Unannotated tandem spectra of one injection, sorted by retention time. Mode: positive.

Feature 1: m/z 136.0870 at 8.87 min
107.061 | 2; 109.010 | 1; 109.076 | 31; 119.060 | 7; 136.087 | 100

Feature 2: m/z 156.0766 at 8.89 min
110.072 | 100; 114.066 | 17; 115.050 | 5; 139.074 | 37; 156.079 | 16

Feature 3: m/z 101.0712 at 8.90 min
101.035 | 58; 101.071 | 100; 101.079 | 14; 101.108 | 44

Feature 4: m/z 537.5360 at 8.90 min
281.295 | 23; 282.279 | 100; 299.305 | 15

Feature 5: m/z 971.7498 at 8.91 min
173.975 | 2; 353.229 | 12; 371.791 | 1; 378.652 | 1; 395.437 | 1; 423.103 | 1; 447.001 | 1; 504.531 | 1; 625.895 | 2; 641.271 | 2; 641.511 | 6; 657.503 | 2; 673.501 | 23; 689.494 | 20; 971.745 | 100

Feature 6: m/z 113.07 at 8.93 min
113.046 | 1; 113.060 | 8; 113.071 | 46; 113.084 | 13; 113.090 | 74; 113.107 | 100

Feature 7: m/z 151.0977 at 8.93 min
107.086 | 6; 109.076 | 9; 110.072 | 53; 111.079 | 71; 124.087 | 14; 134.071 | 10; 151.098 | 100

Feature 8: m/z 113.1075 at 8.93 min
113.060 | 8; 113.071 | 50; 113.084 | 16; 113.090 | 71; 113.107 | 100

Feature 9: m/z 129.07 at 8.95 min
111.092 | 9; 112.095 | 100

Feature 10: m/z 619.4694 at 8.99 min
209.079 | 32; 211.094 | 94; 283.262 | 41; 284.266 | 35; 619.469 | 100

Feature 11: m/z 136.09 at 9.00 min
107.060 | 1; 109.076 | 31; 119.060 | 6; 136.087 | 100

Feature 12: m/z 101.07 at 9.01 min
101.035 | 67; 101.071 | 100; 101.079 | 18; 101.108 | 40

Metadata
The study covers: Homo sapiens, Felis catus
Acquired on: qExactive
Method: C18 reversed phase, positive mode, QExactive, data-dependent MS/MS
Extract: 70% methanol swab extract
Dataset: Fermentation Festival Samples GNPS
Keywords: Fermentation
Accession: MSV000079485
